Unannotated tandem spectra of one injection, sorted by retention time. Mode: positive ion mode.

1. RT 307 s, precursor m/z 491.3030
117.092 = 4.45
118.091 = 6.51
121.090 = 5.40
180.105 = 5.90
343.211 = 4.53
410.838 = 4.99
469.981 = 4.82
488.295 = 8.62
488.797 = 7.92
491.303 = 100.00

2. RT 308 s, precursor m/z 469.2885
117.092 = 13.54
118.092 = 13.07
294.198 = 12.96
322.904 = 14.82
353.870 = 13.31
361.853 = 13.31
383.819 = 13.77
436.936 = 15.62
466.278 = 13.66
469.291 = 100.00

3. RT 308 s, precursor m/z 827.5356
332.134 = 4.09
378.906 = 3.68
427.904 = 3.68
523.751 = 3.60
572.208 = 4.09
684.119 = 3.34
716.677 = 3.42
822.102 = 4.72
825.964 = 11.56
827.534 = 100.00

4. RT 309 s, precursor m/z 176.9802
125.005 = 11.25
133.977 = 12.57
134.050 = 19.14
144.998 = 14.44
157.966 = 14.82
158.001 = 12.38
158.981 = 16.14
163.073 = 13.70
176.980 = 100.00

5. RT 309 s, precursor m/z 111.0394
74.973 = 23.74
87.005 = 33.81
87.959 = 38.50
88.024 = 100.00
91.023 = 39.21
97.028 = 67.63
99.011 = 40.65
100.036 = 48.19

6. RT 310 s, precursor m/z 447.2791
183.960 = 45.78
244.905 = 47.45
265.104 = 47.87
315.358 = 48.74
374.814 = 64.85
376.809 = 56.80
393.823 = 47.87
396.347 = 48.74
406.865 = 64.40
447.276 = 100.00

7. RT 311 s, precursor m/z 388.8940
290.019 = 23.66
310.917 = 27.05
314.856 = 27.05
324.860 = 23.84
328.914 = 29.03
334.859 = 28.66
352.886 = 24.19
353.874 = 32.08
370.890 = 36.01
388.891 = 100.00

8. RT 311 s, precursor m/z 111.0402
79.017 = 29.98
88.022 = 100.00
96.007 = 41.21
97.028 = 53.03
100.033 = 25.93

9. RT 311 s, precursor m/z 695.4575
87.086 = 6.85
176.135 = 5.87
191.128 = 8.92
204.105 = 7.40
324.848 = 6.30
356.264 = 6.91
437.202 = 13.15
692.052 = 6.73
692.497 = 6.23
695.458 = 100.00

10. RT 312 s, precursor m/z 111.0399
88.025 = 34.74
90.010 = 19.30
97.027 = 100.00
100.032 = 14.48
101.010 = 13.90
109.033 = 16.60

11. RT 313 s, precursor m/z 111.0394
79.018 = 33.33
82.022 = 44.73
88.025 = 100.00
97.027 = 55.71
100.033 = 44.29

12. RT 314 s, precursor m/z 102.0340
79.018 = 77.05
80.017 = 16.99
84.959 = 62.06
85.005 = 12.89
88.024 = 100.00
97.028 = 30.32
99.024 = 22.09

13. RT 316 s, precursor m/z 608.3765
103.074 = 5.42
117.093 = 2.25
133.089 = 1.65
161.116 = 3.44
436.757 = 1.57
510.004 = 1.38
605.374 = 3.32
605.868 = 8.76
606.375 = 3.79
608.374 = 100.00

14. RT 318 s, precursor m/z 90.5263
79.016 = 100.00
88.023 = 76.42
88.128 = 21.42
88.743 = 17.14

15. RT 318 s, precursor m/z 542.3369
103.076 = 3.30
104.092 = 3.04
191.132 = 3.10
386.464 = 3.17
395.482 = 4.79
498.491 = 3.72
507.488 = 5.36
539.323 = 7.34
539.847 = 7.40
542.333 = 100.00

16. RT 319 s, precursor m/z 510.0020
117.089 = 20.14
321.926 = 16.36
451.492 = 19.85
453.944 = 13.55
480.502 = 15.49
489.502 = 14.81
498.505 = 58.11
503.996 = 15.30
507.502 = 100.00
507.997 = 16.55

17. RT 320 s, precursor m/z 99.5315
78.000 = 6.77
79.019 = 21.88
82.018 = 11.04
83.001 = 12.29
87.003 = 20.81
88.024 = 100.00
91.028 = 12.49
96.011 = 6.49
97.028 = 72.90

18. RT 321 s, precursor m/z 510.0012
321.930 = 14.58
334.401 = 16.30
395.479 = 26.68
428.173 = 16.83
451.492 = 20.36
475.293 = 18.76
498.487 = 65.58
498.986 = 26.27
507.503 = 100.00
507.990 = 16.19

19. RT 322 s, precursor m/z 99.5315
79.018 = 41.80
88.022 = 100.00
96.988 = 5.28
97.029 = 33.37

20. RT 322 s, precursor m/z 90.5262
79.019 = 20.14
82.537 = 10.53
88.025 = 100.00
88.526 = 11.92
90.526 = 11.57

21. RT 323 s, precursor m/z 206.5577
95.045 = 6.19
105.033 = 100.00
106.036 = 6.70
119.017 = 5.93
159.012 = 8.25
160.991 = 10.74
178.998 = 8.42
195.047 = 12.81
197.012 = 23.71
204.020 = 11.60

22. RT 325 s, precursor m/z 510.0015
117.089 = 17.14
133.086 = 16.43
147.105 = 15.21
247.935 = 13.77
441.655 = 14.89
478.471 = 13.77
498.490 = 53.86
498.662 = 21.33
500.490 = 17.65
507.503 = 100.00

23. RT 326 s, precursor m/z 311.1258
142.938 = 20.63
229.072 = 4.53
232.935 = 18.42
268.256 = 4.77
298.868 = 2.86
301.911 = 6.08
304.892 = 3.34
307.905 = 4.59
309.130 = 4.47
311.128 = 100.00

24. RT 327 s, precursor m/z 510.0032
133.089 = 27.95
165.102 = 16.46
186.994 = 14.73
232.921 = 15.31
317.893 = 15.54
480.484 = 16.56
481.015 = 16.92
498.496 = 45.34
507.496 = 100.00
508.000 = 17.72

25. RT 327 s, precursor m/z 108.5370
87.003 = 17.91
88.024 = 96.29
89.962 = 66.41
96.012 = 73.88
97.029 = 91.06
100.034 = 100.00
107.019 = 73.14

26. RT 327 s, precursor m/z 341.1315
136.923 = 22.71
172.942 = 25.15
190.952 = 54.98
208.963 = 21.88
268.263 = 7.14
275.857 = 8.92
277.253 = 8.09
323.118 = 21.34
339.258 = 7.97
341.128 = 100.00

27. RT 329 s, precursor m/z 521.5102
95.029 = 9.86
349.903 = 16.55
395.487 = 17.59
498.496 = 46.14
499.001 = 14.42
501.013 = 9.05
506.829 = 10.89
507.499 = 100.00
508.003 = 19.42
516.500 = 13.17

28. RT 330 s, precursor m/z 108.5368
79.016 = 73.19
83.867 = 93.51
87.003 = 98.39
88.023 = 100.00
89.980 = 15.44
89.992 = 21.14
91.029 = 91.85
96.013 = 79.69

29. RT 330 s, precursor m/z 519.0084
330.844 = 9.79
332.851 = 9.61
461.817 = 10.83
481.803 = 14.69
498.486 = 78.61
499.492 = 11.30
501.014 = 9.89
507.499 = 100.00
516.499 = 32.67
519.011 = 21.94

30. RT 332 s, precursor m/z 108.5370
83.976 = 5.76
88.024 = 100.00
89.961 = 12.95
96.009 = 27.10
97.030 = 27.81

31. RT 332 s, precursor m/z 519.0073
326.856 = 9.67
391.860 = 9.67
395.484 = 14.18
428.845 = 11.08
498.494 = 62.84
499.002 = 18.76
507.496 = 100.00
508.004 = 10.12
516.507 = 17.29
517.305 = 9.16

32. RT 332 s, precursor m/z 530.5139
145.092 = 26.22
158.095 = 35.38
395.483 = 36.18
461.146 = 28.66
498.496 = 59.57
499.004 = 36.38
507.501 = 100.00
510.773 = 29.66
527.333 = 65.23
527.832 = 59.57

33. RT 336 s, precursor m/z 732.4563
342.831 = 6.10
489.781 = 5.15
664.055 = 5.27
720.872 = 4.67
722.703 = 4.63
729.444 = 5.53
730.449 = 5.10
730.488 = 7.35
730.953 = 8.09
732.457 = 100.00

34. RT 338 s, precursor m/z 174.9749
80.074 = 13.71
133.009 = 13.85
138.964 = 23.79
150.038 = 13.40
156.964 = 15.81
157.958 = 16.87
159.003 = 10.24
162.010 = 18.52
174.976 = 100.00

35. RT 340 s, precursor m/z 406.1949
187.903 = 7.81
282.317 = 7.55
362.853 = 7.87
386.888 = 8.45
388.188 = 32.54
388.885 = 11.96
389.190 = 10.69
392.743 = 7.65
396.367 = 7.23
406.191 = 100.00

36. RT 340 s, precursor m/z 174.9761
138.957 = 8.65
140.950 = 6.04
145.065 = 8.77
156.069 = 6.60
156.977 = 23.12
158.974 = 8.77
160.047 = 8.54
169.947 = 7.52
174.978 = 100.00

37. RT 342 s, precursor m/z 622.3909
103.078 = 4.45
161.109 = 4.45
320.882 = 4.18
344.838 = 4.49
348.859 = 3.94
448.747 = 5.14
459.315 = 5.28
619.890 = 4.73
620.407 = 8.39
622.391 = 100.00

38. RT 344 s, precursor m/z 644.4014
323.146 = 9.02
355.141 = 10.75
389.880 = 10.32
450.814 = 14.05
596.839 = 8.50
603.698 = 9.28
622.411 = 8.50
624.088 = 11.45
642.733 = 8.41
644.402 = 100.00

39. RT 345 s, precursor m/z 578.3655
103.075 = 13.51
159.123 = 7.08
387.196 = 7.34
414.212 = 8.00
416.822 = 9.25
434.747 = 8.46
440.745 = 9.64
537.804 = 8.06
575.341 = 12.26
578.361 = 100.00

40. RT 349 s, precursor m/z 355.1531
239.123 = 5.24
288.919 = 5.65
297.205 = 6.48
308.900 = 5.39
309.910 = 6.38
312.007 = 5.50
317.359 = 5.96
337.147 = 5.50
341.876 = 7.42
355.150 = 100.00

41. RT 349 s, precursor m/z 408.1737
243.161 = 21.68
261.179 = 22.66
269.174 = 51.17
287.189 = 73.97
303.160 = 25.02
305.201 = 46.29
367.145 = 87.70
385.157 = 100.00
386.157 = 24.34
406.171 = 45.73

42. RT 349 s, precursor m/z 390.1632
223.136 = 25.81
241.148 = 31.93
243.165 = 46.80
261.177 = 25.68
287.190 = 62.45
305.202 = 26.46
367.148 = 100.00
369.149 = 28.42
385.158 = 80.42
388.165 = 25.81

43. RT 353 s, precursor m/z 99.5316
79.019 = 55.86
88.026 = 100.00
97.029 = 74.46

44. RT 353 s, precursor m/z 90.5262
79.018 = 31.35
83.496 = 21.24
88.028 = 100.00

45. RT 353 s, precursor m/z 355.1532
190.958 = 19.64
254.869 = 20.84
254.897 = 23.80
281.904 = 25.59
295.152 = 21.63
296.293 = 30.15
324.249 = 22.81
336.198 = 21.63
337.108 = 20.04
355.156 = 100.00

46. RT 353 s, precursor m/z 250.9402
133.065 = 25.85
189.945 = 22.22
203.924 = 21.15
212.919 = 47.66
227.958 = 26.07
233.937 = 19.02
234.958 = 46.14
238.915 = 27.15
241.939 = 25.63
250.937 = 100.00

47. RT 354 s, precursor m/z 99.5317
88.025 = 100.00
96.956 = 2.38
97.030 = 39.97
97.118 = 8.52
97.136 = 2.51

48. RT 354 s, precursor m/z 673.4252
153.098 = 7.46
409.878 = 8.05
436.059 = 9.74
474.148 = 7.61
496.811 = 8.64
507.370 = 8.27
619.398 = 9.95
626.740 = 7.32
670.988 = 7.24
673.422 = 100.00

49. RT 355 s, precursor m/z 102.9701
79.017 = 29.98
84.959 = 100.00
88.023 = 64.84
91.028 = 14.90
97.030 = 16.53
102.970 = 34.20

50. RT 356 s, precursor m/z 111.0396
88.024 = 84.96
88.035 = 54.15
91.029 = 99.27
97.028 = 100.00
99.012 = 93.99
109.037 = 96.24

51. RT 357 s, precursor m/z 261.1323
184.103 = 16.25
196.922 = 3.12
212.915 = 4.34
217.099 = 5.26
219.055 = 5.61
238.909 = 4.68
242.956 = 4.97
261.132 = 100.00

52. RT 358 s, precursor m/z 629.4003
110.069 = 24.02
271.931 = 27.20
303.846 = 23.65
406.285 = 19.92
408.975 = 20.67
411.172 = 20.48
474.158 = 25.32
479.705 = 31.10
626.895 = 25.32
629.400 = 100.00

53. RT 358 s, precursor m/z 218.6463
85.100 = 17.82
196.141 = 16.04
199.033 = 15.84
200.997 = 14.65
215.013 = 3.56
217.104 = 100.00

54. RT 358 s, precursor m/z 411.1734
226.164 = 6.76
243.161 = 10.22
259.159 = 11.36
261.173 = 11.62
287.194 = 7.81
331.214 = 42.80
349.227 = 9.08
388.890 = 6.98
393.163 = 31.35
411.172 = 100.00

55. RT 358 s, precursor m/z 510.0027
321.936 = 15.59
426.844 = 19.34
447.852 = 12.96
454.933 = 16.27
461.801 = 18.20
498.491 = 26.27
498.987 = 21.28
507.327 = 16.83
507.498 = 100.00
507.992 = 13.77

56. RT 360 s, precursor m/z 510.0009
131.061 = 13.64
208.048 = 15.32
300.868 = 13.89
322.314 = 15.32
458.061 = 16.24
479.975 = 17.02
498.499 = 19.60
498.538 = 17.14
507.504 = 100.00
507.989 = 19.23

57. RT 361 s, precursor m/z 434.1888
244.169 = 8.57
261.175 = 8.22
331.216 = 20.92
393.161 = 19.30
394.170 = 8.62
411.175 = 100.00
411.241 = 9.83
412.174 = 12.45
415.166 = 8.87
429.176 = 18.90

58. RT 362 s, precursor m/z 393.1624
223.139 = 21.83
260.166 = 25.66
261.172 = 70.95
279.179 = 23.89
287.189 = 47.92
305.206 = 24.49
313.203 = 50.44
331.217 = 100.00
349.225 = 30.83
393.160 = 42.63

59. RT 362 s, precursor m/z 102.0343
79.018 = 37.70
84.960 = 100.00
92.522 = 37.30
99.534 = 47.31

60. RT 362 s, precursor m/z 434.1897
243.162 = 13.77
287.188 = 21.66
313.203 = 15.61
331.215 = 45.29
332.218 = 12.74
349.227 = 17.38
393.162 = 23.05
411.171 = 100.00
412.171 = 13.62
429.187 = 23.27

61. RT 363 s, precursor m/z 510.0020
389.668 = 16.09
408.082 = 16.09
433.945 = 16.49
451.499 = 27.93
464.807 = 14.89
468.464 = 15.43
498.493 = 21.28
498.987 = 17.96
507.500 = 100.00
507.809 = 15.95

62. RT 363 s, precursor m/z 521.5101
95.015 = 21.94
321.936 = 12.82
433.944 = 12.92
480.498 = 12.62
498.491 = 55.42
498.997 = 19.32
507.500 = 100.00
511.015 = 15.72
516.523 = 16.50
519.976 = 18.93

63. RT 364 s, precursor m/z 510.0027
214.101 = 17.65
320.912 = 13.82
410.723 = 17.05
442.474 = 19.12
452.955 = 14.56
467.811 = 14.56
488.484 = 13.82
498.497 = 45.43
498.994 = 28.98
507.501 = 100.00

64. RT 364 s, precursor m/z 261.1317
162.131 = 5.37
175.084 = 6.46
202.894 = 3.62
251.907 = 5.04
259.122 = 4.55
261.133 = 100.00

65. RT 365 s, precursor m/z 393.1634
261.175 = 95.94
287.185 = 91.24
297.246 = 60.39
332.222 = 67.09
347.211 = 87.26
350.052 = 91.96
352.878 = 100.00
354.949 = 68.43
369.866 = 67.78
373.191 = 69.80

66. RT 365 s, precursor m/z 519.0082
229.926 = 8.29
433.961 = 8.92
448.302 = 7.34
451.484 = 8.80
498.496 = 44.95
499.003 = 24.30
507.499 = 100.00
508.002 = 18.29
508.485 = 7.72
512.024 = 7.72

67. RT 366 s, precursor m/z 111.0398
79.017 = 27.05
88.022 = 100.00
97.030 = 20.76
99.014 = 29.79

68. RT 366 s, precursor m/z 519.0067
95.004 = 16.74
247.934 = 17.43
363.368 = 15.62
397.892 = 20.51
496.701 = 17.15
498.490 = 74.22
498.558 = 17.02
507.501 = 100.00
507.994 = 20.92
517.329 = 23.85

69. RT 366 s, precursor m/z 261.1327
212.922 = 10.37
222.200 = 6.14
237.907 = 4.30
248.936 = 7.16
261.131 = 100.00

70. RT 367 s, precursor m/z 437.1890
225.150 = 6.11
241.147 = 4.63
243.162 = 11.08
259.158 = 5.62
261.170 = 6.76
287.189 = 4.57
331.214 = 7.51
357.234 = 6.17
375.240 = 23.79
437.189 = 100.00

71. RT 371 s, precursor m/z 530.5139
89.063 = 37.60
173.104 = 46.46
273.841 = 49.63
305.834 = 40.77
342.843 = 37.60
374.818 = 41.48
498.502 = 69.87
507.511 = 100.00
509.998 = 68.80
519.007 = 39.36

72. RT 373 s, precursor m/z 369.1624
136.921 = 24.06
165.147 = 7.18
169.106 = 7.25
172.939 = 10.02
190.950 = 16.87
271.922 = 6.33
296.295 = 13.51
330.724 = 6.26
351.155 = 12.79
369.161 = 100.00

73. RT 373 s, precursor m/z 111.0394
77.996 = 17.02
79.015 = 59.57
88.023 = 100.00
99.014 = 61.18

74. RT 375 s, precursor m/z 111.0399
79.016 = 69.43
88.024 = 46.04
97.031 = 100.00
99.870 = 6.41
109.037 = 33.59

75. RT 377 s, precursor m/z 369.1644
154.929 = 22.66
172.941 = 46.83
191.960 = 22.06
284.892 = 38.67
287.341 = 24.77
295.860 = 31.13
301.089 = 22.96
308.907 = 23.86
360.181 = 27.20
369.163 = 100.00

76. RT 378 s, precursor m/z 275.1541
81.071 = 21.77
85.102 = 22.99
230.927 = 33.98
250.936 = 39.36
251.947 = 29.59
254.153 = 23.72
257.151 = 25.93
257.260 = 24.69
266.943 = 25.20
275.154 = 100.00

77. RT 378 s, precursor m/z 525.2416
233.070 = 7.53
243.163 = 5.35
251.080 = 4.10
331.217 = 5.09
375.242 = 4.60
401.260 = 3.83
419.267 = 4.86
445.285 = 23.83
446.288 = 5.72
525.241 = 100.00

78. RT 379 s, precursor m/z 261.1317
134.062 = 9.34
183.899 = 10.23
203.914 = 7.21
204.023 = 5.69
205.086 = 4.71
212.922 = 13.07
224.909 = 5.51
248.941 = 7.56
249.063 = 7.21
261.132 = 100.00

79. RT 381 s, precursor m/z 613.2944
189.045 = 4.27
190.052 = 4.06
233.067 = 8.08
251.078 = 4.78
277.098 = 7.29
445.285 = 6.95
489.314 = 7.14
533.334 = 15.72
610.762 = 4.01
613.297 = 100.00

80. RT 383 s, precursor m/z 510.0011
347.872 = 18.96
412.469 = 20.94
429.323 = 21.84
446.243 = 19.68
454.939 = 18.96
498.492 = 57.57
498.991 = 18.96
507.497 = 100.00
507.993 = 40.43
509.998 = 18.41

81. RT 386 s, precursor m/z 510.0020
251.814 = 16.09
276.851 = 13.79
386.975 = 18.40
453.959 = 16.60
461.238 = 15.45
498.488 = 44.31
499.030 = 15.83
507.320 = 17.75
507.500 = 100.00
507.993 = 22.35

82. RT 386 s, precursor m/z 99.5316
79.017 = 45.87
80.991 = 5.79
87.005 = 7.09
88.023 = 100.00
91.023 = 7.24
97.030 = 37.33
98.029 = 8.11

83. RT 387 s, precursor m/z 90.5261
79.016 = 16.82
79.119 = 5.29
79.243 = 5.13
79.383 = 3.20
88.024 = 100.00
90.522 = 3.37

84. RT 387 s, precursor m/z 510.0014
95.086 = 21.75
442.163 = 28.44
449.849 = 23.85
453.317 = 20.29
480.490 = 21.55
498.495 = 85.35
507.342 = 40.16
507.496 = 100.00
507.992 = 24.27
508.500 = 47.29

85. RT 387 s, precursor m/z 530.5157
144.079 = 40.41
271.916 = 29.93
339.857 = 29.69
425.121 = 36.67
433.839 = 33.67
433.945 = 34.16
499.909 = 34.67
507.498 = 100.00
507.997 = 40.65
511.993 = 33.42

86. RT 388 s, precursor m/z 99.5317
79.017 = 32.89
88.023 = 97.61
88.067 = 15.84
88.990 = 15.10
91.028 = 12.71
95.931 = 13.16
97.029 = 100.00

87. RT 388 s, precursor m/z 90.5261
79.018 = 100.00
88.023 = 62.55

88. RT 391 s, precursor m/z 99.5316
79.018 = 55.32
87.002 = 13.76
88.023 = 100.00
91.028 = 21.52
91.086 = 3.23
97.027 = 85.94
97.134 = 3.40

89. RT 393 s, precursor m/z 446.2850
253.911 = 28.83
254.909 = 18.54
283.122 = 18.54
348.862 = 19.76
364.711 = 27.83
424.167 = 21.78
444.289 = 19.76
444.337 = 34.67
444.472 = 22.58
446.284 = 100.00

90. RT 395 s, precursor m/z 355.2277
190.085 = 11.00
205.087 = 10.63
233.065 = 14.27
288.893 = 7.75
289.194 = 6.81
290.900 = 18.01
296.006 = 9.14
333.715 = 11.47
337.899 = 7.75
355.224 = 100.00

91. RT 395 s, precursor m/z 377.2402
140.036 = 100.00
191.073 = 83.62
243.854 = 78.23
278.874 = 74.54
288.186 = 93.62
297.905 = 82.77
330.398 = 76.38
356.227 = 75.46
365.149 = 77.30
375.184 = 76.38

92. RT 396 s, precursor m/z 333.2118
207.059 = 8.61
233.066 = 12.90
259.082 = 9.48
277.093 = 10.27
285.874 = 8.51
289.190 = 11.68
311.203 = 27.49
318.145 = 7.46
331.225 = 7.73
333.213 = 100.00

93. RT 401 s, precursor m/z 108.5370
88.023 = 100.00
91.025 = 54.74
96.007 = 68.90
100.032 = 83.79

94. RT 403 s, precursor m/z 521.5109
274.897 = 17.69
332.315 = 17.29
421.503 = 17.15
445.494 = 17.02
451.997 = 15.56
498.492 = 38.31
498.995 = 27.51
507.498 = 100.00
508.028 = 17.15
516.511 = 29.13

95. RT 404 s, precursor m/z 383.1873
190.090 = 56.01
221.019 = 69.01
240.886 = 84.04
245.066 = 54.02
292.821 = 65.02
310.837 = 99.00
334.853 = 57.04
335.211 = 74.00
358.962 = 70.01
366.993 = 100.00

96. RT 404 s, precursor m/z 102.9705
79.020 = 32.40
84.962 = 45.68
88.023 = 100.00
97.026 = 42.29
102.970 = 21.30

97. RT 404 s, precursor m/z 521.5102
167.942 = 13.93
440.900 = 15.28
468.753 = 11.52
496.743 = 12.78
498.503 = 36.45
499.044 = 13.20
499.124 = 13.09
507.494 = 100.00
507.992 = 13.72
516.503 = 12.56

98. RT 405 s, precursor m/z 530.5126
120.066 = 29.91
321.119 = 33.15
424.356 = 26.95
451.489 = 23.99
464.083 = 24.52
497.678 = 24.52
498.488 = 39.89
499.762 = 30.20
507.495 = 100.00
511.000 = 25.34

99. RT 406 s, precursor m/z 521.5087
309.225 = 21.44
321.961 = 31.35
419.754 = 24.87
442.822 = 24.15
498.487 = 29.37
498.517 = 26.32
498.994 = 52.64
507.501 = 100.00
507.988 = 36.04
510.766 = 21.26

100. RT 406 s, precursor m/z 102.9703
79.020 = 95.02
81.942 = 7.44
84.959 = 100.00
97.028 = 50.00
100.031 = 36.35
102.972 = 38.01

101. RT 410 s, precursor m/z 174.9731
130.037 = 5.09
132.035 = 2.13
160.918 = 3.28
174.971 = 100.00

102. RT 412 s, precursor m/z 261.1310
213.118 = 2.84
241.938 = 15.65
242.948 = 8.16
257.161 = 9.52
261.133 = 100.00

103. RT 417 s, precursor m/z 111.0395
79.019 = 43.19
88.024 = 100.00
88.104 = 3.94
90.990 = 4.18
94.035 = 10.62
97.007 = 14.20
97.031 = 49.63
100.033 = 40.58
101.046 = 3.22

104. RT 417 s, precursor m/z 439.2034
269.181 = 22.89
289.208 = 29.64
315.218 = 15.44
333.228 = 18.49
341.240 = 21.31
359.240 = 23.34
377.256 = 15.78
421.195 = 54.35
422.210 = 16.80
439.204 = 100.00

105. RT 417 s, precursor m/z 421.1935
272.199 = 30.42
283.868 = 44.58
316.235 = 28.00
340.326 = 29.81
341.249 = 44.87
359.249 = 100.00
376.302 = 31.93
382.356 = 31.32
393.861 = 38.87
421.196 = 44.87

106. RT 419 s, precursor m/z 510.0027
118.002 = 33.25
189.051 = 24.94
207.919 = 25.98
248.990 = 28.32
259.086 = 24.94
381.196 = 24.41
452.774 = 24.67
498.490 = 91.94
507.508 = 100.00
507.994 = 27.00

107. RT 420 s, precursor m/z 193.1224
84.043 = 14.22
135.048 = 29.39
138.074 = 4.50
158.970 = 20.85
174.973 = 100.00
183.103 = 15.88

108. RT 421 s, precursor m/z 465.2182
95.087 = 10.36
115.964 = 7.82
315.227 = 8.64
359.247 = 25.27
385.277 = 14.01
403.275 = 14.69
406.330 = 8.34
421.503 = 8.64
446.853 = 10.28
465.221 = 100.00

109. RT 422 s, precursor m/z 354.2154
160.067 = 33.33
182.069 = 29.25
204.082 = 28.22
282.271 = 24.15
296.884 = 23.47
301.202 = 21.77
308.914 = 24.49
331.299 = 86.04
352.296 = 30.96
354.219 = 100.00

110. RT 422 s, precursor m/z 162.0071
84.958 = 28.91
84.975 = 26.86
125.986 = 27.37
138.997 = 16.11
139.056 = 41.19
143.999 = 99.51
144.998 = 22.00
145.101 = 22.77
162.007 = 100.00

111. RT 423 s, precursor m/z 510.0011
109.101 = 19.18
226.093 = 31.76
443.246 = 18.76
444.992 = 24.95
461.295 = 20.62
470.814 = 18.55
498.498 = 56.69
499.482 = 25.98
507.497 = 100.00
507.827 = 20.41

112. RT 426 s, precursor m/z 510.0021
271.195 = 100.00
289.202 = 55.65
315.217 = 55.97
331.156 = 36.90
403.285 = 80.58
429.289 = 42.71
433.938 = 36.55
447.299 = 54.01
507.499 = 58.25
508.001 = 69.87

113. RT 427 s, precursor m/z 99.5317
79.018 = 22.29
80.021 = 16.09
88.024 = 100.00
96.008 = 18.60
97.028 = 37.01

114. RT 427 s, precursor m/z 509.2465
253.181 = 13.90
271.194 = 14.84
315.222 = 11.68
359.247 = 11.33
403.275 = 15.64
429.289 = 13.31
447.303 = 9.84
465.228 = 11.23
507.497 = 26.61
509.244 = 100.00

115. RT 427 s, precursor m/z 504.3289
128.154 = 10.64
399.847 = 11.70
465.218 = 13.29
483.237 = 13.40
493.507 = 10.74
501.314 = 13.20
501.375 = 13.72
501.823 = 17.24
502.388 = 20.21
504.324 = 100.00

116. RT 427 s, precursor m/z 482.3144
113.055 = 7.90
225.119 = 8.14
253.912 = 8.61
403.263 = 7.98
444.002 = 7.98
450.322 = 10.33
457.788 = 8.29
465.222 = 15.33
468.225 = 7.51
482.318 = 100.00

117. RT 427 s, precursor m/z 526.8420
196.081 = 59.84
253.917 = 51.88
279.144 = 49.77
403.283 = 51.02
429.337 = 44.77
465.218 = 53.56
480.488 = 70.71
507.502 = 100.00
509.248 = 67.35
526.839 = 61.89

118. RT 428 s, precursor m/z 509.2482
271.194 = 11.54
315.219 = 16.02
359.245 = 8.43
403.275 = 13.37
429.290 = 10.83
447.303 = 10.86
448.303 = 9.68
498.492 = 14.70
507.496 = 8.19
509.244 = 100.00

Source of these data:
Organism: Homo sapiens
Mass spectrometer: maXis
Study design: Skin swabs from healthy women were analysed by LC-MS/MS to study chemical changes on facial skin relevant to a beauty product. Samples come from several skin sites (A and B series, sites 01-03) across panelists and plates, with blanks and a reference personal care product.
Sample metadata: extract: ethanol-water 1:1; clinical group: healthy; method: C18 reverse phase, ESI positive, maXis; material: facial skin swab
Title: Shiseido skin samples
MassIVE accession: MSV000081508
